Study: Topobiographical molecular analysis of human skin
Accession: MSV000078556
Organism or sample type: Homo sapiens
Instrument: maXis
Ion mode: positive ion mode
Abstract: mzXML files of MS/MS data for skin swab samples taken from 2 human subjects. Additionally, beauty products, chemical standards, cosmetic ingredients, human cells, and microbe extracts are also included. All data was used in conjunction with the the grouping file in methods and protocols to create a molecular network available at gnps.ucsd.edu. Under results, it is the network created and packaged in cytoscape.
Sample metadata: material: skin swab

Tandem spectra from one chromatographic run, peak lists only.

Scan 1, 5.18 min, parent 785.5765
268.2637 100
269.2661 16
270.2705 2
371.3274 59
372.3307 16

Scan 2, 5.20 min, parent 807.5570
107.0512 2
117.0667 2
126.0515 4
167.1119 2
192.1441 3
195.1181 2
225.1348 3
268.2635 12
281.1285 2
290.2487 6
295.8505 2
335.3035 10
336.3044 4
337.3157 3
371.3585 2
390.3041 5
390.7992 3
391.2418 3
391.3163 2
392.7965 2
393.3098 100
394.3126 27
394.7652 2
395.3191 5
399.3051 2
434.6873 2
437.1928 8
437.5063 2
439.1964 2
442.2641 3
525.6824 3
529.0702 2
667.3823 2
671.8891 2
748.9583 2
753.4429 2

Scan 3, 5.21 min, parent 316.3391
105.0301 26
106.0844 37
109.1035 21
123.1120 21
149.0596 100
149.1324 24
150.0620 19
158.0823 27
167.1464 22
186.2209 21
195.1040 21
205.1496 28
236.0934 24
245.2193 23
251.1293 21
261.2147 18
268.2692 21
278.2267 24
279.2287 69
292.0664 23
296.2307 39
297.2469 21
300.2932 27
309.2043 27
313.3277 19
314.3261 49

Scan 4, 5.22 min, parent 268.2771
109.0993 28
140.9859 28
169.0508 33
171.0436 31
178.0544 100
190.0633 31
223.1135 33
223.1670 29
227.0764 36
236.0907 67
245.0450 32
245.0948 69
254.0995 32
257.0014 39

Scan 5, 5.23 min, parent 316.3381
105.0310 28
106.0839 21
127.0744 14
139.0379 19
143.1113 14
149.0585 100
153.0953 16
155.1116 17
160.0531 17
162.0742 14
181.0990 15
181.1579 14
207.1678 15
226.1229 17
230.0835 16
246.1977 14
253.2098 14
269.2655 11
272.2915 15
278.2255 14
279.1929 12
279.2322 23
280.2887 14
296.1407 17
301.1777 14
308.1632 14
314.1003 15
314.3222 14

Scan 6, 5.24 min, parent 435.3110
93.0454 51
107.0817 15
108.0862 16
113.9618 16
119.0858 46
120.0844 17
121.0395 100
122.0422 17
135.0809 39
152.0614 23
173.0882 18
184.1026 16
197.0080 15
263.1331 11
271.1052 17
335.3243 18
379.2109 17
388.2306 18
399.1575 16
415.2207 19
415.8119 15
416.2072 24
417.2750 63
418.2691 16
421.3560 15
433.2025 10
433.2561 23

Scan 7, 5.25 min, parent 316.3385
105.0312 22
105.0672 20
106.0840 39
116.1028 31
121.0997 19
135.0767 20
135.1174 21
137.1340 20
140.1138 22
149.0600 100
161.0912 20
163.0752 21
167.0680 22
177.0923 21
183.1006 21
209.0782 24
213.0439 20
221.0604 24
239.1644 24
240.0970 22
279.2327 46
281.2139 37
287.1977 22
298.3133 17
299.2282 40
301.2401 19
314.0970 24
314.1570 22
314.3178 34

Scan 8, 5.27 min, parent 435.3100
107.0836 24
119.0852 22
120.0898 46
121.0399 100
121.0692 24
122.0448 23
134.9890 35
135.0824 33
138.0273 24
144.1123 33
147.0653 36
159.1041 26
179.1010 26
189.1247 28
196.9359 26
217.1320 24
218.0353 24
223.1347 26
233.0155 26
235.1722 24
241.1983 31
261.2262 24
262.0945 33
323.1682 28
333.1696 37
361.2336 26
375.2884 32
404.1789 31
405.1667 32
416.2224 29
417.2762 95
418.2865 23
419.2262 26
433.1841 24
433.2208 17
433.2629 41

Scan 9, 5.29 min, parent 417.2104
91.0546 7
101.0570 8
103.0407 8
104.0581 10
110.0694 7
113.0597 9
115.0619 7
118.0799 7
119.0852 100
120.0878 7
127.0365 7
127.1127 7
132.0896 7
133.0646 7
135.0783 22
136.0908 11
137.0899 7
145.0948 7
183.0712 8
211.1505 8
252.1389 7
253.2166 7
273.1785 7
295.0782 7
313.3037 13
337.2062 7
380.1530 8
380.2500 7
399.2694 8
414.2533 7
415.2164 26

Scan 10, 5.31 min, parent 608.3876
107.0492 7
117.0560 7
123.0786 8
129.0703 7
159.0088 8
168.1080 9
180.0574 9
191.0488 8
240.1773 9
244.2275 9
266.2164 9
278.2094 7
281.1452 8
282.2765 8
283.0620 7
288.1817 7
309.1876 6
329.3808 12
363.1316 7
363.2139 10
365.1374 100
365.2383 7
366.1422 13
367.1385 9
370.2368 8
509.2702 7
509.3061 7
520.3128 7
577.3401 5
589.3427 8
592.3693 6
605.3328 11
605.4157 7
606.3370 5
606.4028 13

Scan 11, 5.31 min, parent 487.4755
93.0709 5
109.1037 6
119.0845 4
133.0969 4
141.9959 4
154.0022 4
203.1133 5
215.0161 5
221.1375 4
226.2167 4
227.1953 6
228.1969 4
243.1038 8
244.2265 100
245.1523 4
245.2284 17
246.2356 8
266.2089 15
284.2406 4
319.1917 4
328.9984 4
417.2896 4
443.3101 4
458.3248 5
469.2815 4
485.2421 4
485.2805 4
485.8036 4

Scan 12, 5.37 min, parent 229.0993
105.0324 20
107.0820 10
108.0186 14
114.9701 8
115.0533 8
115.9635 9
116.9290 11
123.0434 8
127.0767 9
135.1206 8
136.1185 8
139.1131 10
141.0048 8
141.0520 10
142.9687 8
149.0609 8
151.0383 100
152.0426 18
155.1068 8
162.9969 8
163.9390 17
173.1328 8
181.9423 9
186.9555 10
209.1845 8
227.1797 8

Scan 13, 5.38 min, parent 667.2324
134.1102 5
142.1331 6
150.0577 5
157.0865 5
160.9928 5
169.0836 5
173.0961 6
183.0925 5
199.1739 5
212.0814 5
254.1472 5
273.0829 6
295.1974 5
320.2329 5
330.2325 6
337.1028 7
338.1047 8
346.1690 7
350.2276 5
352.2695 6
353.0786 100
354.0817 20
355.0782 19
356.0822 6
356.1628 5
356.2078 5
369.1889 7
391.2294 5
409.2261 5
416.0676 5
465.0782 5
511.2681 5
551.2992 5
561.3060 5
665.2944 8
665.4011 11

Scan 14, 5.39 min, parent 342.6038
105.0340 85
149.0597 100
150.9875 6
151.0653 8
155.0003 10
163.0759 29
173.0961 6
182.9715 6
192.9771 8
205.1497 6
210.1258 6
211.9772 6
212.9866 6
213.9891 6
215.9935 6
220.9869 13
226.9814 7
229.0082 6
229.9931 6
240.2331 11
247.2222 5
248.9808 6
265.0187 20
266.0162 6
267.0152 17
280.2688 6
281.0331 6
283.0260 15
284.0336 6
285.0267 8
286.0633 7
323.2249 8
325.2007 20
340.1177 14
340.6977 6
341.0854 11

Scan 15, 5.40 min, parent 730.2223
105.0344 14
110.0734 9
135.1183 8
145.0995 8
149.0589 40
150.0614 8
173.9893 7
178.9976 21
181.0858 7
197.0120 15
215.0197 12
238.0312 15
239.1460 11
249.0418 8
284.0694 8
312.0370 13
312.2920 9
313.7166 10
322.6855 8
334.0952 7
344.9273 7
345.0738 17
359.2331 8
379.1841 7
399.7061 9
415.0301 9
416.0645 79
417.0649 17
418.0397 7
434.0755 100
435.0809 25
457.0866 8
470.2419 8
521.3377 7
633.2481 8
695.4679 7

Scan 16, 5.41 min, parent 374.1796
105.0328 21
106.0374 3
149.0601 100
150.0626 11
235.0804 3
268.2631 6
269.2624 7
282.2746 2
303.2378 3
315.1207 4
331.0532 4
337.2277 3
357.2853 4
372.3396 3

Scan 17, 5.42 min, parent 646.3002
105.0331 8
149.0595 40
150.0636 9
315.1233 20
316.1257 4
332.1513 6
337.1057 100

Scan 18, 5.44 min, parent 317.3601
105.0340 26
106.0359 8
106.9915 3
111.0434 3
112.1103 3
149.0599 100
150.0628 15
179.0848 3
223.2058 2
298.3069 2

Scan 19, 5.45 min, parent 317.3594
105.0330 19
121.0996 3
141.1606 2
149.0593 100
150.0626 11
169.0861 2
205.1980 3
221.1897 2
234.2366 2

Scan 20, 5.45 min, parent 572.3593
109.1035 9
111.0810 10
111.1146 9
120.9591 23
125.0898 9
149.0972 11
155.1092 9
157.0789 8
178.1016 9
199.1346 9
215.0594 12
215.1411 9
223.1313 8
224.1213 12
225.1464 9
227.1209 9
254.1408 11
275.1466 8
279.1349 9
289.1439 100
303.0991 9
307.1529 8
311.1264 8
313.2587 9
322.1961 10
329.1349 11
365.2265 9
373.2952 9
377.1965 12
384.2451 8
386.2157 9
417.2239 9
494.8009 10
532.2569 10
537.3350 8
556.3267 13

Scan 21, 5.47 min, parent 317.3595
91.0526 3
97.1011 3
98.1028 3
105.0329 19
106.0362 5
107.0844 3
109.0998 5
111.1182 5
119.0855 8
122.1060 3
123.0017 3
123.1179 5
125.1299 6
126.0925 3
142.0928 3
149.0595 100
150.0622 17
151.1122 3
155.1097 4
163.1488 6
165.1244 5
167.1425 3
175.1478 4
179.1407 5
185.1535 3
189.1626 3
193.1586 7
210.0134 3
225.1793 3
226.2167 4
245.2246 10
253.2479 5
263.2383 6
264.2454 3
281.2486 6
299.2530 4

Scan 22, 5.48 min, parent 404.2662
107.0495 11
117.9610 7
127.0700 7
135.0811 25
161.0962 5
163.0762 7
173.0957 15
174.1087 8
181.1232 7
185.0778 7
191.1067 92
191.1393 7
191.1723 8
192.1077 36
193.1152 7
193.9214 7
194.1138 7
209.1114 7
211.9385 7
228.1275 8
237.1488 100
238.1530 12
239.1582 9
248.1314 6
255.1275 8
278.1592 7
282.1374 6
300.1610 6
301.1606 7
341.1291 19
359.1350 9
369.2066 6
377.1195 7
400.1274 8
402.3337 9

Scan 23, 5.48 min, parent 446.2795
99.0562 8
103.0714 7
107.0482 13
113.9640 6
114.9658 7
135.0797 39
137.1316 8
137.9454 6
141.0047 7
158.0723 6
158.9609 7
159.0361 6
161.0910 7
162.0970 7
167.1245 7
168.9983 6
170.9923 6
176.9732 8
191.1062 100
192.1091 15
198.0979 7
229.1436 7
237.1479 99
238.1514 9
240.1492 6
279.9460 7
299.1455 8
301.1709 6
311.1967 7
345.1609 17
361.0403 8
369.2118 9
382.1243 10
382.2719 6
383.1626 7
429.2983 6

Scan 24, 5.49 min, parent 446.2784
95.0461 6
99.0420 10
107.0487 5
113.9789 5
116.9763 5
128.0603 5
135.0443 5
135.0805 26
136.0818 7
151.1068 6
155.0746 5
157.0915 6
161.0927 9
173.0976 14
191.1052 78
191.1998 5
192.1125 10
197.9105 5
204.1486 5
229.9449 6
236.9252 6
237.1478 100
238.1533 11
240.1154 5
245.1384 5
297.1081 6
303.2863 5
314.1816 5
345.1609 5
376.1087 5
380.1231 8
400.1277 8
405.1342 6
425.2791 5
430.2629 5
430.3495 5

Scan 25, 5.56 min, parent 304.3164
91.0553 20
109.1056 25
113.0574 25
121.0975 32
123.0658 28
157.0841 30
173.0805 26
184.9887 26
212.2384 100
227.8875 25
231.2130 25
233.1579 25

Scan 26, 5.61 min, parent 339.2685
105.0692 10
107.0869 10
133.0571 10
140.0738 9
149.1337 9
154.0785 9
163.1492 10
191.1058 13
203.1811 8
225.0839 8
233.1548 8
259.1222 17
266.2530 10
299.1628 8
324.1192 10
337.1036 100
337.2164 10

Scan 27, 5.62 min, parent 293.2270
90.9028 16
95.0860 19
109.1036 16
110.1048 15
121.0626 31
125.0566 17
125.1344 16
128.0806 19
133.0854 19
135.1137 16
145.0947 18
146.1047 16
149.1338 15
150.1455 19
151.1107 100
153.1201 18
163.1290 15
165.0723 15
166.1648 16
177.1264 17
189.1113 19
195.1319 17
197.0278 16
205.1527 20
207.1080 19
225.1616 18
227.1768 19
231.1707 17
235.0196 18
247.2077 22
253.2070 19
254.8674 19
257.1942 24
275.2024 58
277.2171 23
291.1989 19

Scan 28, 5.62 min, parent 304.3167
91.0526 53
113.0575 53
162.0541 53
199.1348 61
205.1299 72
212.2392 47
213.2413 100
227.0959 64
247.0411 58
261.1682 58
287.1984 47

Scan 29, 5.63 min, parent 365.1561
157.1016 3
162.0997 2
169.1303 2
199.1769 2
216.9883 3
259.1639 2
271.1776 2
294.2044 2
338.1632 2
343.1427 3
363.1565 100
363.2077 4

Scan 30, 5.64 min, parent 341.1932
99.0781 4
105.0342 3
105.0713 9
107.0500 10
112.0514 3
115.0549 8
116.0579 3
117.0667 5
120.0911 3
127.0544 4
130.0784 3
131.0520 3
133.0645 16
134.0681 9
135.0798 18
135.1553 3
145.0644 6
146.9375 3
147.0827 9
149.0975 6
161.0963 9
162.0947 3
163.0739 8
164.0779 3
173.0962 23
174.0987 8
191.1067 100
192.1096 18
229.0898 4
233.0887 4
241.2367 5
293.1517 7
325.0544 3
325.1425 23
325.2356 4
326.1490 13

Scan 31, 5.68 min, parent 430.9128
98.9839 60
99.9906 9
126.0659 8
155.1045 7
163.0809 7
173.1278 9
181.1048 7
201.1122 8
208.9538 100
210.9493 78
211.9573 7
228.9609 7
259.1321 7
292.2334 8
311.2112 7
318.9201 55
320.9212 59
321.9185 14
322.9166 27
323.1396 7
333.0390 9
341.1393 8
342.1507 6
362.1902 8
386.2243 8
396.3074 9
397.2698 7
404.2868 8
428.2767 9
428.9015 5
429.2578 6

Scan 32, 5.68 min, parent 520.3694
98.9832 46
104.1067 60
105.0317 32
124.0781 31
124.9962 46
127.0724 42
146.0279 32
157.1198 32
163.0744 55
164.0777 38
175.1058 31
184.0725 100
213.0905 35
222.1320 42
230.0598 32
275.1969 22
279.1919 32
297.2406 34
328.1949 35
353.2222 29
408.2982 31
485.2780 29
502.3279 49
505.3611 29
508.0014 34
517.3287 38
517.3932 28
518.2631 34

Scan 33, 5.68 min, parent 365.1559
105.0347 64
119.0845 70
120.0781 67
121.1020 67
159.0815 61
195.1682 61
243.2157 79
250.1517 55
295.2251 64
301.2122 70
309.1523 67
318.2051 67
328.2129 58
335.1612 58
343.8836 67
363.1629 100
363.2807 70

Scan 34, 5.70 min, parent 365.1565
109.1037 72
155.0624 66
172.1221 66
187.9889 59
195.0987 62
243.0997 100
244.1654 69
295.2217 59
327.2590 69
342.1492 66
347.2519 62
363.1544 59
363.2140 72

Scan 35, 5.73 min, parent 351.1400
101.0609 54
115.0512 51
157.9975 57
173.1554 100
192.9966 70
203.0225 51
227.1798 51
241.1487 54
261.2228 54
295.2201 35
304.2255 81
307.2418 68
310.8674 51
312.1517 57
312.8511 70
322.8607 51
335.2848 57
349.1393 43
349.2240 43
349.2612 51

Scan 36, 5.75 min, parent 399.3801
91.0546 2
109.1037 6
189.1137 3
191.1034 2
199.0396 2
209.1180 3
209.1675 2
210.1232 2
249.2241 2
251.1677 2
252.2084 3
265.1773 3
283.1791 2
296.2953 100
297.2984 20
298.3037 3
311.1270 3
322.0611 2
355.8576 2
375.2075 2
393.7074 2
397.2154 3

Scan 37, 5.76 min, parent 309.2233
123.0464 8
132.9960 9
139.1132 9
168.0822 7
171.1011 8
175.1453 12
193.1221 100
194.1257 8
197.1312 8
211.1765 8
218.8668 9
275.1900 9
275.2131 9
276.1473 8
277.0897 7
288.8987 7
290.1740 8
291.1974 18
293.2135 6
294.1978 7
298.1771 7

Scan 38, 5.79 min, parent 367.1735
107.0615 8
123.1188 7
138.0904 8
152.9554 8
160.1188 8
179.1302 7
199.1461 7
210.1953 10
215.0015 7
242.1378 7
291.1638 7
301.2162 7
306.1498 7
309.1385 5
343.1944 8
347.2232 7
347.2652 8
348.2477 7
349.3914 7
351.2445 7
352.2500 7
365.1365 100
365.2382 7
365.2735 6

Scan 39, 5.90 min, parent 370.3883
93.0689 80
208.1048 76
211.1330 76
249.2427 80
268.2612 72
327.1257 84
327.1797 76
335.1838 72
344.1709 100
347.1650 80
351.2573 60
353.2668 96

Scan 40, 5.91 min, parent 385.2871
117.0925 69
153.9996 69
182.1134 90
196.0857 65
201.1599 90
211.1301 72
226.0873 100
240.2363 55
251.2052 76
254.2475 62
259.2375 65
279.0522 72
279.1451 65
279.2050 69
295.0677 69
325.2856 52
333.1584 69
348.0509 72
372.2631 83
